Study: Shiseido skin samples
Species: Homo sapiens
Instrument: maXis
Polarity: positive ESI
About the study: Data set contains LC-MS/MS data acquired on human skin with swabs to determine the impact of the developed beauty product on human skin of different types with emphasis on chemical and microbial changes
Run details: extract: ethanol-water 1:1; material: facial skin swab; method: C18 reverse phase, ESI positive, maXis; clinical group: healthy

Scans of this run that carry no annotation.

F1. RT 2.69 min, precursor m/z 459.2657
#M/Z,Abundance [%]
133.085,100
221.135,28
265.169,21
177.110,20
89.057,19
377.001,17
371.224,14
283.172,11
357.304,11
379.094,11
131.064,10
327.201,10
148.983,9
309.194,9
301.117,9
323.225,9
175.095,8
320.103,7
397.254,7
398.108,7
256.897,7
187.011,6
284.171,6
341.056,6
377.072,6
239.150,5
222.141,5
178.117,5

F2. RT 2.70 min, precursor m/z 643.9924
#M/Z,Abundance [%]
389.437,100
556.632,82
448.904,79
413.929,77
169.092,69
227.153,66
249.116,64
282.028,64
509.205,56
605.212,51
353.135,50
295.083,50
359.091,49
277.087,44
624.931,42
642.180,40
313.060,40
367.083,40
411.116,32
323.204,30
443.119,19
134.128,14
242.117,14
227.216,9

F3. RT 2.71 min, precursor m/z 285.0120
#M/Z,Abundance [%]
156.010,100
157.014,12
108.042,11
158.003,9
283.150,8
262.079,6
110.014,5
174.071,5
252.103,5
260.748,4
264.129,4
247.140,4
132.011,4
152.055,4
264.001,2

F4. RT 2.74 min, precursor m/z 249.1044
#M/Z,Abundance [%]
159.098,100
173.051,89
209.021,78
118.033,76
160.087,72
209.154,72
157.059,72
159.080,72
171.077,65
204.077,61
131.083,60
95.088,56
187.078,53
197.085,50
187.052,45
190.062,42

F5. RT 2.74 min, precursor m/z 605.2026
#M/Z,Abundance [%]
323.155,100
249.112,86
339.235,82
204.075,81
401.951,76
287.952,75
235.004,74
338.907,73
294.129,70
397.144,70
250.128,67
367.088,67
385.849,67
195.057,65
477.141,64
588.813,62
602.203,61
247.143,59
563.146,59
602.330,58
568.166,56
367.830,54
535.898,53
340.976,52
452.511,52
497.133,51
430.883,45
455.995,45

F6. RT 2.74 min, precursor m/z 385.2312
#M/Z,Abundance [%]
133.085,100
103.077,47
177.109,45
147.102,37
175.938,23
90.061,22
89.059,21
123.039,20
320.110,20
85.028,20
383.202,20
177.176,18
103.052,16
305.091,15
283.181,15
327.824,15
327.205,14
181.045,13
253.163,13
341.001,12
235.103,12
332.848,12
186.985,12
257.021,12
383.117,12
214.011,11
340.055,11
382.927,11

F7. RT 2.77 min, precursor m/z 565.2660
#M/Z,Abundance [%]
563.127,100
531.112,59
351.989,46
514.117,46
167.070,42
447.083,41
407.990,39
481.803,38
350.166,37
407.888,36
370.994,36
302.011,33
283.998,32
446.844,30
523.885,30
349.160,29
403.062,28
557.015,27
458.855,26
544.822,26
371.129,25
432.992,25
539.165,22
341.134,22
368.881,22
457.207,21
209.082,21
464.851,21

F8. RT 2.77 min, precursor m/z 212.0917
#M/Z,Abundance [%]
212.092,100
193.009,51
145.951,40
149.093,32
185.970,30
165.007,23
195.988,17

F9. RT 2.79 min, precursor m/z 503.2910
#M/Z,Abundance [%]
133.086,100
177.111,83
89.059,50
131.069,43
221.140,37
353.221,31
195.120,20
135.106,18
459.283,17
133.119,16
239.147,16
321.386,16
397.234,15
459.507,14
309.191,14
367.116,14
459.247,14
151.096,13
176.094,13
134.086,13
402.125,12
388.911,12
425.821,12
316.962,11
388.887,11
327.200,11
378.019,11
451.503,11

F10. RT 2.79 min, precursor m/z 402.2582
#M/Z,Abundance [%]
385.242,100
271.141,33
294.953,27
400.161,26
344.039,25
292.166,22
273.091,21
279.060,21
266.913,20
193.085,19
313.202,19
271.925,19
359.201,19
320.855,17
143.107,17
367.217,17
258.098,16
103.071,16
303.153,16
181.041,14
386.228,13
385.191,13
400.275,13
376.999,12
134.051,12
345.117,12
324.316,8
199.021,5

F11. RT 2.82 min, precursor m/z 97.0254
#M/Z,Abundance [%]
97.008,100
96.038,22

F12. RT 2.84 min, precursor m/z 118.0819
#M/Z,Abundance [%]
118.082,100
118.033,22

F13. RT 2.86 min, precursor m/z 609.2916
#M/Z,Abundance [%]
607.237,100
366.107,65
368.984,63
392.108,63
568.889,57
273.860,54
575.208,53
478.296,52
223.929,51
409.149,46
557.702,44
354.078,44
520.216,42
388.106,39
563.646,39
553.766,38
470.155,36
367.086,35
443.831,35
565.948,34
283.086,33
399.112,32
470.833,30
589.338,27
364.916,25
506.137,23
607.179,22
602.637,20

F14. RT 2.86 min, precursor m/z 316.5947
#M/Z,Abundance [%]
305.104,100
249.112,76
314.101,69
110.039,38
197.006,37
208.051,37
234.994,34
283.054,34
300.221,32
255.928,32
153.039,30
250.066,30
215.047,28
295.165,28
239.063,27
256.051,27
199.132,26
198.112,25
306.106,25
245.029,16
265.025,14
305.360,10
201.220,6
183.002,5

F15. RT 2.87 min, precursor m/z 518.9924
#M/Z,Abundance [%]
507.499,100
498.487,36
451.258,32
344.012,28
177.053,25
499.226,24
321.025,23
502.926,19
323.098,19
338.121,18
311.030,17
247.936,17
365.076,17
456.309,16
339.033,16
498.987,16
379.170,15
456.030,15
332.982,14
452.250,13
436.775,12
498.116,12
333.853,12
127.110,11
369.145,11
489.105,11
202.051,11
516.901,11

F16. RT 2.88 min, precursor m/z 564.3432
#M/Z,Abundance [%]
547.331,100
548.336,30
133.087,26
289.998,9
131.069,8
177.110,7
464.554,7
221.140,7
505.313,7
350.869,7
259.023,7
134.088,7
492.307,7
543.016,7
539.103,7
287.106,6
506.069,6
542.740,6
505.139,6
221.979,5
459.266,5
500.058,5
561.306,5
439.892,5
484.303,5
353.247,5
488.309,5
547.497,5

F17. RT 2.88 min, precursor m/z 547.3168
#M/Z,Abundance [%]
133.086,100
545.198,92
451.005,22
177.115,21
369.879,21
150.968,18
544.803,18
356.901,17
526.993,17
221.142,16
536.172,16
327.201,16
334.854,16
424.507,15
185.102,15
181.049,14
390.888,14
283.187,13
449.788,13
203.033,13
431.934,13
444.105,12
527.497,12
131.067,11
117.049,11
460.287,11
512.842,11
377.850,11

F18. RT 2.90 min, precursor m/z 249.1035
#M/Z,Abundance [%]
238.094,100
231.099,88
241.067,57
190.159,52
217.082,42
222.084,40
206.106,39
159.079,38
111.048,37
152.060,36
173.154,36
190.092,34
188.079,32
153.068,31
131.094,30
191.144,29
203.066,29
161.083,27
202.991,27
209.113,26
232.999,26
204.080,25
212.174,25
214.920,21
171.042,14
173.059,11
187.114,6

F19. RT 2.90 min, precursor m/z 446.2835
#M/Z,Abundance [%]
444.169,100
103.074,46
429.264,35
437.703,33
167.044,30
430.272,29
294.915,25
319.102,24
353.218,24
131.068,24
367.865,24
327.075,23
357.058,20
290.823,19
342.217,19
403.887,17
417.150,17
352.053,16
335.207,16
301.029,15
134.087,13
265.136,13
428.976,13
345.182,12
403.239,12
430.371,5
337.263,4
432.002,3

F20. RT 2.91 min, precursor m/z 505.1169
#M/Z,Abundance [%]
443.168,100
414.028,57
433.853,56
353.922,53
462.848,53
440.940,52
503.324,51
459.119,46
165.052,44
487.173,44
163.052,43
145.067,42
321.372,42
399.174,42
340.861,41
450.312,40
498.493,39
380.121,37
461.173,35
387.198,32
459.993,30
428.850,30
357.091,29
250.119,27
349.890,26
444.171,26
355.978,21
431.182,21

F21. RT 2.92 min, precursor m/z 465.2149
#M/Z,Abundance [%]
407.218,100
256.189,83
398.866,82
284.116,82
314.843,82
388.890,72
358.835,66
300.926,63
231.071,57
337.651,57
314.109,57
256.881,49
270.992,49
311.256,46
316.854,42
343.012,41
353.879,40
378.234,40
278.835,32
451.145,32
463.254,31
368.882,26
410.835,26
233.957,13
380.353,10

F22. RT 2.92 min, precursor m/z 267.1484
#M/Z,Abundance [%]
249.111,100
248.941,18
129.071,13
254.091,13
101.059,13
242.773,12
251.082,12
250.115,10
144.089,10
230.934,9
96.054,9
149.856,8
250.930,8
197.132,8
237.117,7
193.087,7
250.134,6
249.155,6
205.086,4

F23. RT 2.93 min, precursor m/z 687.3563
#M/Z,Abundance [%]
545.157,100
685.215,99
545.205,86
685.727,86
464.855,82
211.037,76
510.711,73
668.562,73
221.104,68
486.726,68
620.976,68
664.047,68
567.759,64
534.850,57
381.067,53
524.847,52
635.404,52
683.881,49
545.108,47
655.370,43
267.165,40
544.899,39
627.109,37
562.763,36
322.178,31
546.172,30
199.116,25
548.404,23

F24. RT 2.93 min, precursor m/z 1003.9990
#M/Z,Abundance [%]
943.986,100
945.034,21
611.885,21
326.962,17
367.104,16
919.602,14
329.202,14
682.760,14
656.895,13
899.935,13
457.941,12
542.684,12
917.009,11
714.718,11
864.001,11
882.342,10
975.717,10
791.121,10
1001.604,10
225.107,9
990.289,8
831.435,7
778.393,4

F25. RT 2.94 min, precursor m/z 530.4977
#M/Z,Abundance [%]
519.513,100
519.013,54
151.110,53
508.507,52
228.929,50
524.013,42
99.045,41
118.991,40
182.065,39
208.059,38
354.849,37
501.140,33
241.074,31
443.187,30
320.972,29
265.031,29
460.851,28
274.007,24
181.052,23
287.090,21
499.506,21
448.779,19
444.005,16
376.889,16
428.799,15
132.101,14
376.822,12
517.096,12

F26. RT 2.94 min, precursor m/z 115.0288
#M/Z,Abundance [%]
93.015,100

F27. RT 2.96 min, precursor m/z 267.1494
#M/Z,Abundance [%]
222.119,100
248.939,91
249.111,86
251.096,62
250.144,59
83.082,51
96.052,49
249.189,33
242.969,32
107.139,17

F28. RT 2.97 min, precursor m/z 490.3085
#M/Z,Abundance [%]
473.293,100
474.298,36
103.074,26
147.100,19
177.112,13
133.086,10
104.084,5
131.068,5
265.170,5
475.296,4
297.183,4
209.133,4
253.171,4
89.061,3
221.142,3
307.109,3
423.124,3
341.222,3
228.079,2
411.260,2
469.836,2
430.344,2
387.251,2
148.103,2
327.197,2
353.225,2
191.130,2

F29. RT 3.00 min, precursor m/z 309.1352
#M/Z,Abundance [%]
139.054,100
291.131,93
265.160,86
232.839,78
99.086,76
287.107,60
273.127,59
296.922,56
305.089,54
238.157,50
225.118,46
275.172,45
293.921,45
209.076,42
272.992,34
297.344,21

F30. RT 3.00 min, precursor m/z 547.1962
#M/Z,Abundance [%]
387.005,100
526.996,95
333.819,93
528.938,85
545.120,85
329.098,81
496.449,78
265.180,69
314.843,69
390.848,66
537.013,55
297.137,49
444.853,48
315.957,42
545.191,42
151.981,41
465.190,41
349.362,41
153.090,39
483.123,39
339.939,38
399.679,14
